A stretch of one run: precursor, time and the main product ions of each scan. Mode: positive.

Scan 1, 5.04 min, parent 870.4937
72.963:137; 98.095:131; 107.967:128; 113.087:140; 128.954:128; 192.208:125; 286.167:122; 365.186:131; 423.231:267; 482.302:151; 528.469:128; 532.011:142; 537.326:131; 574.329:134; 580.311:148; 580.805:128; 588.119:134; 639.175:160; 712.377:163; 713.408:195; 863.152:142; 870.481:1000

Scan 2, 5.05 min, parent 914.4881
308.106:261; 336.819:242; 442.254:331; 453.784:248; 478.829:217; 494.529:217; 550.789:287; 581.323:331; 591.720:210; 598.707:217; 599.345:223; 647.910:306; 678.512:261; 687.380:325; 706.314:306; 726.352:242; 750.751:236; 799.377:242; 866.448:280; 884.470:1000; 885.470:548; 886.465:306

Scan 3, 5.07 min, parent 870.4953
232.084:313; 294.135:313; 306.167:433; 327.193:336; 441.248:313; 470.275:433; 598.321:537; 599.327:373; 601.345:313; 609.312:433; 633.386:351; 650.382:321; 651.388:351; 672.083:440; 679.632:410; 694.371:336; 694.427:403; 712.383:1000; 713.403:507; 742.626:373; 782.190:381; 852.476:336

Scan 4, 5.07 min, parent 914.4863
234.105:359; 309.113:297; 379.859:255; 442.267:338; 466.259:427; 510.803:262; 515.098:290; 535.842:269; 580.289:331; 602.361:283; 625.791:276; 634.309:317; 648.726:290; 704.919:269; 738.398:255; 739.408:297; 748.196:303; 793.985:269; 864.064:276; 884.467:1000; 884.516:634; 885.480:414

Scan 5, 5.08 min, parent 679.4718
113.059:221; 132.983:181; 249.060:186; 291.104:156; 337.192:241; 339.000:151; 391.873:221; 410.887:211; 412.790:206; 413.263:156; 435.051:171; 444.773:357; 462.187:201; 489.272:166; 506.704:166; 541.769:231; 541.802:211; 567.353:146; 592.316:226; 619.113:166; 623.419:171; 679.462:1000

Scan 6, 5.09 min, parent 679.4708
209.973:654; 222.026:545; 222.988:691; 277.775:636; 285.077:582; 288.083:709; 301.114:872; 324.364:727; 347.136:963; 348.108:582; 358.990:673; 378.940:872; 399.860:800; 434.039:872; 463.930:982; 481.275:600; 485.037:1000; 505.325:618; 551.097:600; 578.204:782; 594.051:691; 655.230:582

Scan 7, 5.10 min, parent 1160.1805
161.020:148; 178.199:110; 198.125:127; 228.848:103; 237.117:244; 239.162:1000; 240.159:148; 241.118:144; 242.133:124; 357.182:141; 475.321:113; 486.450:161; 752.142:120; 763.005:103; 792.000:100; 818.123:151; 870.036:124; 894.652:100; 943.993:265; 946.819:113; 1050.931:144; 1115.051:100

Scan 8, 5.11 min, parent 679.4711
163.047:29; 186.871:29; 204.974:28; 215.123:25; 225.061:27; 235.138:29; 322.911:30; 325.042:29; 331.385:28; 398.214:34; 429.147:31; 452.928:28; 463.300:31; 463.519:27; 480.389:27; 494.822:31; 517.129:27; 528.611:30; 599.185:27; 628.912:27; 644.929:27; 679.461:1000

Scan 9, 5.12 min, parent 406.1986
98.974:364; 100.114:1000; 102.923:259; 176.022:252; 188.933:392; 191.087:231; 197.898:280; 213.890:322; 219.215:203; 242.111:273; 253.093:203; 254.879:231; 258.172:203; 277.066:224; 297.135:280; 304.133:259; 306.899:308; 310.876:273; 331.185:224; 333.111:203; 383.214:252; 403.254:280

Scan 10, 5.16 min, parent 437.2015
100.114:633; 124.043:500; 128.052:556; 134.092:489; 149.028:456; 160.115:1000; 161.118:467; 162.123:478; 163.026:445; 180.906:633; 188.075:523; 189.111:545; 190.150:467; 210.906:467; 228.990:445; 229.029:445; 242.876:578; 281.934:667; 287.050:511; 298.887:611; 309.169:800; 372.874:578

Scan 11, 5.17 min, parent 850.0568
221.955:49; 303.115:52; 305.975:59; 342.921:64; 390.039:61; 400.712:57; 436.809:66; 437.191:1000; 437.388:54; 438.198:211; 439.199:53; 454.165:49; 478.820:61; 601.564:64; 633.742:52; 643.721:53; 678.703:60; 693.178:66; 699.749:53; 704.469:52; 798.348:55; 807.998:219

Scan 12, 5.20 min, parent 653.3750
131.879:118; 136.967:95; 166.200:116; 241.093:133; 244.162:116; 250.963:83; 288.975:116; 319.942:121; 344.238:106; 394.101:108; 396.995:101; 432.062:85; 437.194:1000; 438.193:349; 438.757:85; 439.192:95; 455.175:90; 459.162:95; 470.494:113; 489.135:85; 500.188:168; 502.782:106

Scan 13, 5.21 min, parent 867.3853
59.997:42; 230.054:41; 331.228:42; 355.675:45; 437.204:58; 442.739:42; 453.166:1000; 454.170:153; 455.172:182; 456.167:63

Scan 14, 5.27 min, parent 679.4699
260.059:246; 268.898:276; 269.130:254; 297.132:351; 370.415:321; 377.930:321; 410.331:254; 433.865:313; 477.184:254; 478.315:351; 502.765:328; 552.163:239; 566.107:291; 572.794:269; 577.395:239; 604.433:299; 636.777:254; 675.912:254; 677.437:866; 677.522:328; 677.916:291; 679.461:1000

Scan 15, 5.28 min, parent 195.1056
75.950:564; 87.053:376; 95.051:1000; 101.870:277; 111.043:456; 121.033:812; 122.030:386; 125.965:485; 138.951:485; 148.863:446; 156.972:495; 174.973:515; 187.140:317

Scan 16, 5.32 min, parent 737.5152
193.098:776; 210.091:742; 247.905:603; 291.158:621; 335.914:621; 344.992:638; 398.011:655; 416.948:1000; 431.897:603; 437.183:828; 480.799:603; 486.752:586; 496.784:552; 517.309:759; 537.391:603; 585.028:552; 622.787:586; 654.868:707; 688.804:690; 713.403:621; 713.541:690; 725.982:655

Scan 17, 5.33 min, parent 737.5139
133.001:709; 287.930:655; 291.159:673; 304.195:891; 340.269:655; 381.334:1000; 411.319:746; 489.805:636; 490.960:800; 501.881:709; 511.099:636; 544.821:727; 555.793:855; 564.342:673; 570.800:655; 596.367:600; 617.954:764; 648.568:691; 655.724:691; 662.233:819; 689.719:655; 735.468:764

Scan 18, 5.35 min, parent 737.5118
107.967:557; 133.073:971; 202.904:614; 206.964:1000; 214.893:800; 254.926:557; 331.214:685; 363.863:628; 394.853:628; 419.998:671; 425.966:786; 437.176:643; 438.207:614; 488.528:657; 490.337:728; 510.802:743; 538.106:728; 542.784:700; 587.925:614; 657.759:657; 662.479:628; 723.705:671

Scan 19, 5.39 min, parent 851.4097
257.890:244; 303.122:232; 317.781:280; 319.952:268; 389.166:327; 437.191:1000; 438.195:423; 439.206:351; 484.923:220; 527.914:262; 552.766:298; 578.088:250; 661.429:298; 665.032:256; 676.004:322; 678.127:256; 686.440:226; 697.728:220; 701.577:250; 728.945:286; 808.009:625; 809.985:339

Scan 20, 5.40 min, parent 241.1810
101.948:307; 114.985:256; 129.074:284; 133.077:307; 133.100:193; 145.102:210; 152.061:256; 153.072:250; 156.895:165; 159.121:216; 165.068:312; 169.089:210; 171.108:256; 172.050:233; 172.107:193; 181.066:1000; 182.071:290; 184.106:284; 193.067:256; 198.043:205; 198.102:210; 224.129:318

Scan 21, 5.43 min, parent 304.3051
47.023:132; 91.030:205; 91.057:555; 97.859:232; 131.076:241; 147.105:118; 147.954:123; 175.025:250; 185.131:195; 192.896:182; 206.052:173; 212.240:1000; 213.249:436; 214.097:141; 218.179:150; 240.932:155; 258.117:236; 258.917:146; 262.117:150; 272.227:109; 273.151:136; 302.288:182

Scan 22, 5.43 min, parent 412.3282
91.051:207; 104.062:354; 119.085:518; 132.992:201; 133.060:585; 135.077:262; 163.019:226; 165.086:250; 171.901:360; 207.116:311; 233.180:244; 233.201:207; 248.209:281; 286.005:244; 298.185:244; 300.189:213; 316.948:201; 320.260:1000; 320.298:360; 321.263:250; 322.273:232; 331.232:268

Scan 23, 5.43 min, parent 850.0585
102.105:239; 146.912:380; 154.996:258; 175.993:270; 204.894:251; 243.957:325; 256.971:350; 303.120:239; 303.148:319; 312.246:307; 437.199:301; 469.144:233; 513.875:245; 538.711:270; 540.783:258; 581.136:264; 584.971:264; 657.943:270; 675.999:337; 807.999:1000; 808.073:276; 808.999:344

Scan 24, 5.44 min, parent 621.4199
130.066:255; 229.125:147; 262.056:304; 284.177:245; 323.816:373; 339.278:235; 375.866:422; 410.778:412; 420.492:177; 428.879:255; 429.291:402; 429.914:392; 455.124:255; 468.851:363; 474.856:216; 506.789:363; 545.374:225; 568.985:520; 586.425:274; 599.574:363; 619.375:323; 621.423:1000

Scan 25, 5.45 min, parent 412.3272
91.058:271; 105.070:219; 113.060:140; 118.083:155; 119.086:303; 122.065:135; 128.916:113; 133.066:803; 135.081:140; 150.062:128; 159.928:123; 175.991:128; 180.109:155; 181.129:118; 201.128:126; 301.173:138; 303.082:135; 320.260:1000; 321.260:263; 322.259:121; 359.126:130; 388.676:130

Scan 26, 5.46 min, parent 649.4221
145.068:108; 182.947:129; 188.021:105; 242.157:139; 274.943:157; 293.179:105; 301.905:125; 306.115:167; 325.114:164; 355.916:118; 357.852:143; 369.875:157; 410.298:129; 411.787:129; 432.485:112; 486.792:153; 545.365:223; 593.319:139; 603.417:230; 604.448:132; 628.887:174; 649.413:1000

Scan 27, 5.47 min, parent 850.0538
275.079:100; 299.931:86; 302.982:98; 319.946:95; 339.946:90; 420.288:117; 430.959:88; 431.236:107; 436.127:114; 437.193:1000; 437.300:90; 438.200:319; 439.175:105; 473.821:126; 474.809:93; 646.710:88; 668.703:107; 675.990:90; 677.144:90; 757.852:95; 808.001:390; 847.703:109

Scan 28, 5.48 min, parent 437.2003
84.047:367; 107.102:376; 121.064:514; 130.919:358; 133.038:376; 133.068:1000; 148.883:376; 162.126:358; 178.053:404; 187.089:440; 239.061:422; 273.931:395; 279.087:413; 290.222:385; 292.055:367; 317.132:385; 320.819:367; 324.852:422; 364.179:376; 380.228:367; 394.173:376; 400.194:413

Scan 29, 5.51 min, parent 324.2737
101.042:586; 107.038:1000; 134.066:966; 136.079:672; 146.985:862; 182.100:604; 194.900:707; 196.110:845; 197.065:638; 197.118:759; 198.125:310; 202.089:810; 210.127:776; 211.137:638; 224.137:586; 239.123:569; 278.021:552; 281.280:742; 282.272:707; 290.927:724; 308.232:690; 316.286:862

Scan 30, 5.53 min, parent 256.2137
79.003:212; 128.056:184; 129.087:244; 134.066:180; 142.066:230; 144.104:203; 156.083:272; 170.103:424; 171.105:1000; 172.081:189; 172.111:189; 176.969:198; 178.035:180; 178.907:175; 181.925:217; 184.111:465; 185.123:198; 195.100:189; 197.993:203; 219.032:171; 225.041:171; 251.027:184

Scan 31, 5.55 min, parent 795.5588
226.949:857; 258.153:625; 264.154:821; 329.139:696; 343.072:589; 343.910:589; 363.211:554; 394.956:518; 404.118:571; 423.915:518; 429.766:696; 474.792:607; 483.697:518; 494.061:1000; 501.231:625; 505.348:500; 527.486:857; 548.531:875; 688.769:625; 711.736:661; 768.789:607; 785.941:536

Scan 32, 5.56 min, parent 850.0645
98.044:406; 233.156:356; 247.013:505; 248.178:485; 295.107:396; 350.813:406; 388.343:426; 423.133:386; 446.845:366; 483.848:386; 520.965:356; 528.968:376; 529.105:525; 543.949:396; 577.989:386; 626.852:366; 675.947:495; 771.479:396; 796.673:416; 807.852:436; 808.013:1000; 809.080:446

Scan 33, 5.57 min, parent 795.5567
124.087:867; 133.979:617; 134.002:767; 273.161:767; 392.846:900; 416.002:750; 457.850:650; 495.973:1000; 512.802:567; 532.874:667; 535.764:767; 537.405:517; 556.131:667; 615.414:550; 619.271:800; 632.731:984; 653.998:783; 671.134:550; 730.607:550; 771.196:717; 790.030:750; 790.825:634

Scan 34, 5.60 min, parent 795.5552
171.880:660; 213.105:893; 249.949:936; 257.082:1000; 313.133:851; 315.925:723; 336.845:745; 350.805:809; 355.210:809; 377.291:936; 402.027:851; 409.931:766; 434.881:745; 465.092:936; 494.830:681; 609.036:766; 615.680:979; 618.751:851; 632.110:681; 658.586:809; 672.857:851; 683.099:851

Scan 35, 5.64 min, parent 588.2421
117.071:44; 127.038:62; 145.026:55; 147.043:79; 175.038:763; 176.042:153; 218.080:1000; 219.081:170; 322.141:69

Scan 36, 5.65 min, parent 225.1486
101.954:1000; 110.057:379; 118.962:350; 135.967:78; 138.020:146; 151.045:534; 157.087:359; 162.166:359; 167.061:330; 168.006:214; 174.894:281; 179.096:456; 180.067:466; 182.097:495; 184.087:350; 190.971:388; 192.910:437; 196.104:369; 197.931:398; 203.029:417; 212.089:388; 225.151:223

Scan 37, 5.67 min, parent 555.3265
102.089:243; 112.958:272; 133.974:214; 145.049:243; 157.000:301; 169.025:272; 177.035:358; 207.977:335; 233.089:260; 236.076:272; 265.852:283; 287.216:220; 289.153:1000; 291.192:243; 321.257:220; 342.012:214; 370.185:220; 381.172:225; 398.850:237; 428.299:214; 434.018:301; 546.756:225

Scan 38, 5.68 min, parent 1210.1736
115.010:116; 144.135:131; 158.973:159; 233.090:106; 234.099:100; 242.765:106; 276.338:112; 289.153:1000; 291.162:112; 307.160:106; 323.129:125; 504.851:106; 621.983:112; 736.716:100; 877.809:106; 911.249:109; 913.684:106; 923.637:109; 952.217:106; 960.464:122; 1050.938:125; 1108.489:119

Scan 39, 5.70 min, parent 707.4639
218.876:322; 266.996:243; 318.211:276; 339.121:237; 347.158:250; 347.911:243; 359.967:243; 366.259:290; 385.173:204; 437.429:224; 459.201:217; 474.800:296; 479.491:217; 483.229:237; 483.833:263; 539.992:303; 551.037:243; 578.793:322; 579.957:217; 589.346:257; 662.434:309; 707.454:1000

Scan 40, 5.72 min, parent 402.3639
95.085:204; 109.101:196; 121.101:187; 123.118:213; 145.090:187; 148.174:204; 193.870:255; 206.867:187; 212.954:204; 215.126:243; 217.060:213; 219.206:196; 222.982:187; 232.973:187; 240.145:192; 283.263:1000; 284.268:472; 285.269:234; 313.859:208; 314.190:204; 337.872:226; 384.212:192

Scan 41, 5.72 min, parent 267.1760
97.989:261; 98.984:1000; 100.984:261; 141.064:306; 149.099:229; 166.159:198; 190.980:280; 238.154:191

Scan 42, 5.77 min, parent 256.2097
115.896:382; 136.872:373; 156.088:318; 157.087:364; 157.109:309; 159.099:409; 168.076:436; 171.018:427; 171.105:1000; 172.112:327; 179.976:354; 184.117:336; 185.111:409; 187.102:345; 191.949:545; 194.914:391; 197.104:318; 207.908:509; 211.114:345; 212.141:373; 217.935:318; 240.170:373

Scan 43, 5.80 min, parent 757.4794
112.054:129; 146.983:136; 158.958:90; 171.179:109; 183.097:138; 214.123:129; 259.110:87; 317.122:90; 334.850:92; 345.421:126; 345.880:90; 375.238:109; 375.288:121; 394.881:99; 407.185:175; 408.182:95; 464.261:104; 568.259:90; 591.135:104; 656.082:107; 753.208:92; 757.473:1000

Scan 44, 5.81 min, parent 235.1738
89.107:84; 91.054:142; 95.046:86; 105.075:97; 106.083:86; 114.948:89; 119.087:137; 121.060:91; 123.045:153; 129.060:102; 133.072:89; 135.046:161; 136.053:95; 147.117:108; 151.934:95; 156.892:91; 174.920:93; 178.079:109; 179.107:1000; 180.109:215; 219.132:162; 220.135:115

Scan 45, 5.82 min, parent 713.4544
139.071:122; 155.073:106; 259.122:99; 274.148:124; 287.147:111; 304.119:99; 310.041:99; 326.188:99; 339.139:96; 372.840:111; 391.176:114; 407.192:96; 408.197:129; 416.786:96; 435.225:142; 444.181:119; 472.812:101; 479.731:116; 591.071:114; 606.578:122; 709.841:111; 713.447:1000

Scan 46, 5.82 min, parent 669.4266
105.071:750; 156.955:768; 173.072:893; 183.107:911; 186.089:821; 214.125:714; 215.094:857; 223.080:804; 234.934:965; 244.140:732; 257.137:732; 289.164:965; 339.935:1000; 373.143:786; 385.215:929; 426.188:893; 442.421:911; 451.539:732; 463.266:804; 493.384:768; 525.125:929; 547.137:804

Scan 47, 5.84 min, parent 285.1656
68.094:79; 91.055:83; 95.049:146; 97.008:88; 104.065:107; 105.067:92; 115.053:137; 119.087:168; 119.991:92; 121.104:105; 131.090:85; 132.089:81; 132.102:137; 135.087:92; 141.010:217; 147.117:397; 148.119:97; 159.117:83; 173.037:1000; 174.042:135; 181.088:85; 183.105:85

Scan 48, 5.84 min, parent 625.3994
151.049:72; 188.059:68; 202.058:68; 213.975:68; 215.091:104; 259.103:91; 267.047:68; 272.158:83; 287.130:71; 291.185:71; 337.097:85; 359.190:69; 371.128:77; 410.161:88; 419.215:76; 429.935:74; 436.177:72; 443.347:74; 528.363:69; 531.915:72; 572.961:83; 625.390:1000

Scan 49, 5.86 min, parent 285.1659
45.955:255; 46.930:298; 88.905:207; 91.061:264; 103.055:452; 117.070:207; 126.091:264; 131.090:289; 132.089:264; 147.119:356; 151.018:260; 156.029:197; 173.037:1000; 183.049:240; 185.050:221; 185.120:245; 198.134:385; 203.131:216; 212.142:207; 213.149:245; 226.269:236; 269.934:236

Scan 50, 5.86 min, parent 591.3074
155.026:168; 170.921:133; 218.070:133; 221.087:172; 224.879:151; 232.891:242; 241.993:130; 247.207:186; 250.003:172; 252.015:172; 305.182:200; 307.143:1000; 308.037:133; 308.153:203; 311.220:133; 322.014:172; 371.182:161; 386.971:182; 391.262:154; 445.264:126; 453.513:137; 588.423:140

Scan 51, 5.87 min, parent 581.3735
132.979:98; 155.065:96; 162.044:115; 169.084:117; 188.021:93; 199.096:112; 200.110:108; 217.069:156; 243.122:199; 259.113:141; 271.155:93; 338.780:139; 352.145:134; 369.290:117; 375.195:100; 389.406:98; 396.829:124; 403.386:89; 463.283:127; 509.274:127; 579.147:93; 581.366:1000

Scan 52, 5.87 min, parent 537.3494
127.033:862; 170.087:759; 179.037:880; 199.089:948; 215.090:862; 216.958:776; 251.134:690; 303.141:845; 308.138:828; 383.206:776; 403.182:759; 406.678:811; 410.790:690; 426.199:759; 449.322:983; 452.009:1000; 465.245:793; 466.250:811; 472.786:1000; 507.242:793; 513.663:811; 530.406:707

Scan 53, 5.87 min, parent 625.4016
142.063:584; 156.947:663; 163.999:507; 173.025:493; 193.076:481; 278.918:571; 287.138:584; 289.913:598; 294.817:533; 302.168:493; 306.125:545; 333.213:584; 350.876:663; 353.147:1000; 383.136:493; 398.222:559; 413.255:507; 456.740:493; 622.402:611; 623.289:611; 623.458:481; 625.399:636

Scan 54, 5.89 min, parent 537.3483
106.962:603; 140.814:476; 192.103:762; 200.113:921; 259.161:572; 284.977:714; 308.854:778; 310.946:540; 318.189:683; 331.164:667; 353.019:603; 369.137:476; 371.162:683; 383.152:556; 407.192:445; 410.266:1000; 424.173:492; 446.260:556; 465.239:524; 478.294:746; 493.977:524; 533.068:683

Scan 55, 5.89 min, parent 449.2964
111.041:717; 127.036:683; 169.056:633; 182.105:966; 206.164:683; 222.976:1000; 240.985:783; 256.831:733; 273.019:567; 293.032:800; 332.237:667; 337.163:633; 341.909:583; 369.133:750; 382.171:966; 403.166:733; 405.155:783; 405.199:833; 411.210:833; 419.191:733; 446.306:700; 447.294:717

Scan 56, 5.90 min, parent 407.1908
100.110:207; 133.067:207; 135.082:142; 165.073:191; 171.064:146; 185.112:179; 200.874:146; 229.095:146; 236.052:244; 239.803:252; 242.908:146; 264.060:159; 274.037:228; 310.174:159; 335.054:179; 345.062:191; 357.141:150; 369.155:163; 381.121:179; 403.214:195; 405.263:1000; 405.296:236

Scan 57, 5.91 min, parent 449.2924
166.088:202; 175.031:275; 186.093:309; 197.979:197; 214.135:208; 220.983:214; 254.917:219; 259.979:264; 308.281:225; 336.155:180; 351.131:427; 367.242:230; 371.158:169; 376.156:169; 383.163:208; 404.786:259; 405.164:242; 405.198:242; 419.179:185; 423.178:197; 447.295:405; 449.288:1000

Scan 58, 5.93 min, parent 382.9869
51.919:57; 54.969:52; 83.979:49; 110.103:56; 113.946:48; 114.039:437; 115.042:81; 116.028:53; 119.996:82; 120.933:49; 121.104:49; 129.038:50; 130.028:58; 131.992:133; 167.857:51; 174.042:1000; 175.044:125; 178.848:57; 235.154:50; 249.899:61; 354.950:58; 356.949:73

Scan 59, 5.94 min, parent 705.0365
114.038:116; 174.042:1000; 175.046:151; 176.038:75; 354.950:148; 355.953:41; 356.947:80; 382.981:322; 383.982:55; 384.978:209

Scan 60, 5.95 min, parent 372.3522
47.980:100; 50.010:115; 100.112:197; 100.130:100; 109.116:115; 129.069:135; 135.052:100; 142.158:1000; 142.187:165; 143.165:479; 144.094:147; 146.118:102; 151.098:120; 159.064:132; 166.082:112; 177.162:120; 202.176:207; 203.187:110; 228.987:112; 236.918:100; 269.260:125; 325.344:140

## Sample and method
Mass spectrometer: maXis
Run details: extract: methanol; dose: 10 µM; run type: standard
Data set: NIH Pharmacologically Active Library
